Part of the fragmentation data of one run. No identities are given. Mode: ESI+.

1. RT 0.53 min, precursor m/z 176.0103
149.1161:4 147.0044:8 125.0093:14 116.9976:10 116.0057:15 107.0028:5 104.0160:51 102.9527:5 96.0009:11 95.0088:100 94.9751:9 86.9925:14 86.0052:37 76.9986:20

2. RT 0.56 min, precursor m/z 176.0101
146.0062:35 125.0123:16 117.0041:7 116.0057:35 113.0227:8 107.9298:7 106.9993:17 104.0173:31 96.0024:12 95.0086:100 87.9974:15 86.9957:19 86.0024:21 76.9889:6

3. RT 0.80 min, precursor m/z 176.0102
152.9896:9 146.0078:21 125.0126:28 116.0054:22 115.9922:21 107.0005:29 104.0141:64 102.9479:8 95.0089:100 94.9846:10 87.9947:21 86.9911:10 86.0709:10 86.0039:64

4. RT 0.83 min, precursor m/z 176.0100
146.0089:9 125.0113:13 116.9959:5 116.0088:6 109.9874:10 105.0103:6 104.0123:27 103.9514:6 102.9371:4 95.0964:7 95.0098:100 94.8760:2 86.0058:7 77.9793:6 76.9974:5

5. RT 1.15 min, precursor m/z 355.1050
355.1017:47 337.0877:52 319.0871:52 301.0726:12 289.0718:14 273.0745:16 271.0640:19 265.0755:20 259.0580:14 245.0810:12 235.0575:89 231.0615:25 229.0548:10 219.0635:29 207.0656:14 206.0592:100 205.0507:61 181.0497:11

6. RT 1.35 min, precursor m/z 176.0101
147.0087:6 146.0059:16 138.9778:5 125.0111:14 116.9934:7 116.0044:57 104.0126:41 96.9970:8 96.0016:14 95.0093:100 90.1190:3 86.9930:14 86.0031:40 78.9936:7 77.0039:13

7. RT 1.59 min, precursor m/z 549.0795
489.0782:23 399.0444:39 369.0315:73 357.0555:24 351.0331:44 345.0357:12 339.0385:31 327.0381:83 309.0273:100 297.0270:29 291.0172:31 285.0288:21 279.0236:30 267.0225:22 249.0031:9 237.0129:18 206.9983:12 194.1583:9

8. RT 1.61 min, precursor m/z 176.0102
146.0078:38 125.0123:23 118.0015:8 116.0024:8 113.0136:11 105.0113:15 104.9544:4 104.1337:4 104.0143:89 103.9940:10 102.9541:11 95.0090:100 87.9251:5 86.9939:21 86.0027:47 77.9869:12 76.9963:11 72.9949:12

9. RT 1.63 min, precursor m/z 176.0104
138.9709:7 136.9571:5 118.9480:5 116.0052:41 108.0062:12 107.0015:8 105.0166:21 104.0140:47 95.0344:11 95.0084:100 94.9895:13 86.0025:83 77.9905:10

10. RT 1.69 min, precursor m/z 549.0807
489.0735:11 399.0452:73 381.0493:25 369.0338:23 357.0560:22 352.0466:11 351.0363:19 339.0331:34 333.0345:17 327.0390:83 321.0222:14 309.0282:100 308.0580:10 303.0310:10 297.0278:45 291.0175:44 285.0277:14 267.0171:13

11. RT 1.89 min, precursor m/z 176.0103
146.0080:21 125.0082:10 116.0065:64 108.9541:3 108.9076:10 107.0012:9 104.0124:29 102.9528:8 100.8853:3 98.0072:10 96.0022:17 95.0106:100 88.0013:9 86.9946:18 86.0046:22 79.0224:11 77.9808:9 76.9972:10

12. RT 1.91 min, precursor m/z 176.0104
137.9683:4 136.9991:3 125.0098:16 117.0012:4 116.0053:35 107.0027:4 105.0076:7 104.0145:54 103.9803:4 96.0012:6 95.0094:100 94.8558:4 86.9944:5 86.0019:28 77.9888:7

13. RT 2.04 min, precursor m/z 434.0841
403.0255:4 397.0332:5 396.0294:19 395.9662:4 395.0289:100 379.0384:11 378.0220:6 377.0173:41 376.9352:5 361.0253:6 359.0070:4 303.0421:8 287.0482:5 284.0356:4 283.0439:4 258.0253:5 85.0294:9 79.0080:4

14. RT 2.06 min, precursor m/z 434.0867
421.0252:5 396.0344:18 395.0294:100 379.0350:9 378.0229:5 377.0178:44 361.0192:3 359.0067:15 340.9951:5 303.0513:14 292.0536:6 283.0418:6 170.9942:3 129.0518:5 97.0277:4 85.0265:6 79.0229:9 71.0489:4

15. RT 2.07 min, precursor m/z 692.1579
662.0583:14 661.0540:80 651.1213:9 643.0380:10 487.0517:10 449.1046:13 404.0589:8 396.0334:10 395.0291:100 378.0245:17 377.0161:72 359.0135:10 340.9980:9 304.0530:10 303.0514:68 129.0553:14 85.0275:35 71.0499:21

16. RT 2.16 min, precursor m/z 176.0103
146.0114:13 137.0037:6 116.9976:5 116.0072:25 113.0203:8 108.9969:6 104.0151:65 95.0090:100 94.9601:6 86.9925:9 86.0036:44 79.0202:3

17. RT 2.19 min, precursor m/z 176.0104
146.0071:14 138.9773:5 136.9987:6 125.0101:6 116.9937:6 116.0075:61 110.1156:11 107.0014:5 104.0158:66 102.9541:7 97.9968:8 95.9997:6 95.9365:8 95.0104:100 86.9932:34 86.0042:22 83.0908:10 76.9862:7

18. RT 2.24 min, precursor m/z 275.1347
197.1173:100 197.0154:10 196.0593:9 179.1073:59 165.9431:10 161.0934:17 152.9873:10 146.0053:13 145.0519:9 135.1173:37 134.1014:14 133.1004:48 118.0022:10 109.0604:10 107.0867:21 107.0032:9 105.0720:21 79.0204:48

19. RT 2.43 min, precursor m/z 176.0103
146.0063:33 127.0704:4 126.0148:6 125.0098:43 116.0919:4 116.0070:44 109.9924:8 105.0095:5 104.9844:8 104.0154:46 98.1060:8 96.0056:22 95.9889:5 95.0095:100 86.9910:17 86.0057:44 77.9872:17 76.9957:9

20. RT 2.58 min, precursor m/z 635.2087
512.6622:8 512.1623:15 407.1271:17 399.1213:7 398.1241:100 389.1190:11 371.1144:4 321.0653:15 303.0505:4 284.0852:4 275.0773:46 269.0347:4 267.0668:3 266.0716:21 257.0645:6 229.0858:6 187.0391:23 170.0453:3

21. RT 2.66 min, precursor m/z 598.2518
522.2467:2 521.2401:21 520.2366:100 503.2333:2 502.2273:8 484.2150:2 266.0837:8 234.0404:6 219.0513:3 218.0440:6 216.0305:9 202.0493:3 149.0431:2 148.0392:47 122.0603:6 119.0854:2 106.0287:9 105.0692:2

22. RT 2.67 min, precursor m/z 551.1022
551.1041:84 507.1050:13 506.1002:17 505.0948:82 406.0187:10 391.0053:25 379.0144:35 313.1200:100 289.1438:15 286.1108:20 284.0955:20 268.0993:11 232.0636:21 231.0622:12 230.0475:10 205.0776:17 184.0535:11 84.0797:23

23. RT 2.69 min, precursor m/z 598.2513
522.2369:3 521.2426:26 520.2360:100 503.2399:3 502.2235:14 266.0823:8 234.0402:10 219.0538:5 218.0463:11 216.0327:8 190.0491:5 163.0741:3 149.0439:4 148.0405:81 123.0615:4 122.0598:11 119.0860:6 106.0285:13

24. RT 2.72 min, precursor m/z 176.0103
155.0103:3 146.0091:3 125.0126:3 118.9456:5 116.0058:31 105.0141:3 104.0139:26 102.9491:2 98.9849:3 96.0017:9 95.1019:2 95.0092:100 87.1145:2 86.9934:11 86.0038:22 79.9903:3 79.0220:4 78.9850:2

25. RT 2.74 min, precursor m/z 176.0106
146.0058:13 125.0114:45 120.9668:4 116.0067:62 109.0777:8 108.0097:7 107.0055:6 104.0143:79 99.0075:10 97.9920:8 97.0024:21 95.9995:18 95.0104:100 89.0498:8 86.9974:8 86.9845:7 86.0040:49 78.9902:4

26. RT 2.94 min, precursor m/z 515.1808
378.1472:7 377.1429:71 299.1597:12 298.1568:83 204.1140:21 201.0220:35 187.1035:7 175.0767:12 164.0723:6 163.0768:49 162.0660:4 161.0594:5 147.0819:15 145.0684:4 136.0463:8 133.0655:4 107.0491:100 79.0196:12

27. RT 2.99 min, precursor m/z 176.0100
146.0078:19 134.0180:5 125.0118:15 116.9974:4 116.0059:24 107.9916:4 105.0112:4 104.0149:59 99.0065:5 97.0077:6 96.0016:10 95.9794:9 95.0337:5 95.0090:100 90.9845:4 87.0002:11 86.9817:5 86.0038:30

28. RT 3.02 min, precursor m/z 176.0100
156.9897:4 147.0066:6 146.0087:14 137.9982:3 125.0145:6 116.0065:25 107.0033:8 104.0139:43 96.0011:12 95.1288:6 95.0844:4 95.0723:3 95.0094:100 90.9794:3 86.9994:7 86.0036:31 79.0203:3 76.9995:8

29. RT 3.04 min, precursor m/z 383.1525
383.1515:87 365.1391:21 328.1042:13 327.0880:100 310.0799:25 309.0769:92 299.0920:11 281.0794:22 273.1121:18 267.0677:11 197.0572:13 193.0471:14 191.0316:14 165.0537:12 163.0390:15 147.0439:16 139.0390:18 123.0431:80

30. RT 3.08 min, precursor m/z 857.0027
442.9924:7 441.9945:10 440.9945:100 439.9992:27 439.4875:3 438.9965:99 438.4888:4 437.9866:8 436.9814:4 434.9755:3 403.0026:4 400.9994:3 392.9911:4 357.0115:3 344.9925:4 343.9861:5 342.9924:7 341.9850:4

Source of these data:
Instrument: Maxis II HD Bruker q-TOF
Preparation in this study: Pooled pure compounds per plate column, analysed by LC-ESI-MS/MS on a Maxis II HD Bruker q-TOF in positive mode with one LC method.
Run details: material: 8-(2-hydroxypropan-2-yl)-8,9-dihydrofuro[2,3-h]chromen-2-one; run type: standard
Title: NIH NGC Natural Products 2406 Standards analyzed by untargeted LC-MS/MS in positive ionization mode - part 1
